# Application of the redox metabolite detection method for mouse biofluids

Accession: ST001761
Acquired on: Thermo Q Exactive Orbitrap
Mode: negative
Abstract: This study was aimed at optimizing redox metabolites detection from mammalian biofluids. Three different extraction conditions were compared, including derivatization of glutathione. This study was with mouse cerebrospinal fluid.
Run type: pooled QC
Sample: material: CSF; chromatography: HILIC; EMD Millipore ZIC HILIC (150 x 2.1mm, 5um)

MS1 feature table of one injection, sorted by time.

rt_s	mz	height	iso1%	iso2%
980	225.186	2.0e4	-	-
981	212.002	2.2e4	-	-
981	123.009	2.2e4	-	-
981	299.888	1.8e4	-	-
983	96.977	6.2e4	-	-
983	152.044	1.9e4	-	-
983	144.030	1.9e4	-	-
984	194.940	2.4e4	-	-
984	212.075	2.2e4	-	-
984	123.045	2.1e4	-	-
986	122.968	1.5e5	-	-
986	134.047	2.2e4	-	-
987	187.061	2.4e4	-	-
987	355.878	2.0e4	-	-
987	94.030	2.0e4	-	-
987	242.221	1.9e4	-	-
987	377.860	1.9e4	-	-
989	150.938	2.2e4	-	-
990	94.038	2.1e4	-	-
990	234.933	1.9e4	-	-
990	434.843	1.9e4	-	-
990	173.118	1.8e4	-	-
992	406.903	9.3e4	-	-
992	199.134	2.5e4	-	-
992	75.045	2.0e4	-	-
995	211.134	2.6e4	-	-
995	134.047	2.6e4	-	-
995	108.022	2.0e4	-	-
996	93.035	2.3e5	-	-
996	169.087	4.3e4	-	-
996	157.051	2.6e4	-	-
996	169.098	1.8e4	-	-
998	96.977	6.7e4	-	-
998	306.985	4.8e4	-	-
998	163.113	3.0e4	-	-
998	165.997	2.5e4	-	-
998	96.960	1.9e4	-	-
999	414.846	2.8e4	-	-
999	172.917	2.1e4	-	-
999	141.056	2.0e4	-	-
1001	122.968	1.5e5	-	-
1001	86.025	2.2e4	-	-
1001	207.139	2.1e4	-	-
1001	198.990	1.8e4	-	-
1002	315.886	2.3e4	-	-
1004	90.971	2.4e5	-	-
1004	140.978	1.4e5	-	-
1004	140.966	6.1e4	-	-
1004	350.976	2.3e4	-	-
1004	436.827	1.8e4	-	-
1005	135.030	2.4e5	-	-
1005	362.855	2.3e4	-	-
1005	163.077	2.1e4	-	-
1005	268.924	2.0e4	-	-
1007	76.970	1.8e5	-	-
1007	154.087	2.9e4	-	-
1007	134.047	2.4e4	-	-
1007	111.028	2.1e4	-	-
1007	212.002	2.0e4	-	-
1008	96.978	5.9e4	-	-
1010	410.836	2.2e4	-	-
1011	194.906	2.0e4	-	-
1011	408.900	1.9e4	-	-
1013	90.971	2.2e5	-	-
1013	158.976	2.1e4	-	-
1013	303.974	2.0e4	-	-
1014	74.994	4.1e4	-	-
1014	197.155	2.0e4	-	-
1014	191.129	1.9e4	-	-
1017	306.985	7.0e4	-	-
1017	332.063	6.1e4	-	-
1017	198.990	4.2e4	-	-
1017	169.087	4.2e4	-	-
1017	123.009	2.0e4	-	-
1017	213.150	2.0e4	-	-
1019	135.030	2.3e5	-	-
1019	147.030	1.5e5	-	-
1019	105.056	3.2e4	-	-
1019	125.024	2.3e4	-	-
1019	154.972	2.1e4	-	-
1020	110.025	2.4e5	-	-
1020	90.971	2.3e5	-	-
1020	151.040	1.6e5	14	-
1020	149.061	2.2e4	-	-
1022	328.925	2.2e5	-	-
1022	232.937	3.3e4	-	-
1022	197.097	2.1e4	-	-
1023	96.977	6.5e4	-	-
1023	134.047	2.6e4	-	-
1023	221.182	2.6e4	-	-
1023	173.118	2.1e4	-	-
1023	242.221	1.8e4	-	-
1025	166.023	2.6e4	-	-
1025	252.944	2.5e4	-	-
1025	163.040	1.9e4	-	-
1025	249.171	1.8e4	-	-
1026	416.947	2.8e4	-	-
1027	306.986	2.3e5	-	-
1027	100.986	2.1e5	-	-
1027	257.981	1.1e5	-	-
1027	332.063	9.9e4	-	-
1027	364.991	9.6e4	10	-
1027	259.985	4.3e4	-	-
1027	426.938	3.5e4	-	-
1027	212.075	1.9e4	-	-
1027	130.095	1.8e4	-	-
1028	151.040	1.6e5	-	-
1028	166.066	2.6e4	-	-
1028	125.024	2.5e4	-	-
1028	114.020	2.4e4	-	-
1028	139.077	2.1e4	-	-
1028	94.030	2.0e4	-	-
1030	167.038	3.0e4	-	-
1030	172.917	1.9e4	-	-
1030	294.135	1.9e4	-	-
1030	212.002	1.9e4	-	-
1031	93.035	2.5e5	-	-
1031	314.886	1.2e5	-	-
1033	130.087	2.3e4	-	-
1033	388.854	2.3e4	-	-
1033	151.051	2.1e4	-	-
1033	188.955	2.1e4	-	-
1033	224.028	2.0e4	-	-
1034	135.971	2.4e5	-	-
1034	90.971	2.2e5	-	-
1034	416.947	1.7e5	-	-
1034	152.989	1.7e5	-	-
1034	426.938	1.5e5	-	-
1034	115.004	1.0e5	-	-
1034	229.986	9.8e4	-	-
1034	276.987	8.6e4	-	-
1034	321.985	8.5e4	-	-
1034	260.993	7.4e4	-	-
1034	275.013	6.9e4	-	-
1034	96.977	5.9e4	-	-
1034	277.995	5.5e4	-	-
1034	362.993	5.1e4	-	-
1034	350.976	4.8e4	-	-
1034	570.998	4.5e4	-	-
1034	343.968	4.3e4	-	-
1034	145.014	4.1e4	-	-
1034	165.997	3.7e4	-	-
1034	200.957	2.4e4	-	-
1034	166.044	2.3e4	-	-
1034	187.061	2.0e4	-	-
1035	330.047	3.2e4	-	-
1036	207.139	2.2e4	-	-
1037	392.864	3.0e4	-	-
1037	110.025	2.6e5	-	-
1037	112.040	2.8e4	-	-
1037	270.893	1.8e4	-	-
1039	250.948	2.6e5	-	-
1039	149.061	1.9e4	-	-
1040	122.968	1.4e5	-	-
1040	151.077	3.0e4	-	-
1040	134.047	2.4e4	-	-
1040	407.902	2.0e4	-	-
1040	294.179	2.0e4	-	-
1042	257.981	2.7e5	11	-
1042	364.991	1.9e5	-	-
1042	332.063	1.7e5	14	-
1042	416.947	4.5e4	-	-
1042	308.981	4.2e4	-	-
1042	155.000	4.0e4	-	-
1042	260.993	3.9e4	-	-
1042	362.993	3.2e4	-	-
1042	159.030	2.4e4	-	-
1042	167.038	2.3e4	-	-
1043	157.051	2.2e4	-	-
1043	197.155	1.9e4	-	-
1046	111.009	1.1e5	-	-
1046	194.940	2.3e4	-	-
1046	96.960	2.0e4	-	-
1046	212.002	1.9e4	-	-
1046	192.103	1.8e4	-	-
1048	257.981	1.4e5	-	-
1048	364.991	1.3e5	-	-
1048	330.047	5.3e4	-	-
1048	416.947	4.8e4	-	-
1048	458.902	2.1e4	-	-
1048	94.030	2.1e4	-	-
1049	426.937	4.4e4	-	-
1049	176.028	7.2e4	-	-
1051	329.925	4.2e4	-	-
1051	212.075	2.0e4	-	-
1051	130.096	1.8e4	-	-
1052	96.977	6.5e4	-	-
1052	166.066	2.5e4	-	-
1052	152.044	1.9e4	-	-
1052	370.895	1.8e4	-	-
1052	208.954	1.8e4	-	-
1054	259.985	8.9e4	-	-
1054	321.985	3.1e4	-	-
1054	187.061	2.4e4	-	-
1054	123.009	2.3e4	-	-
1054	277.995	2.2e4	-	-
1054	166.044	2.0e4	-	-
1055	364.991	1.5e5	17	-
1055	257.982	2.4e5	-	-
1055	416.948	5.1e4	-	-
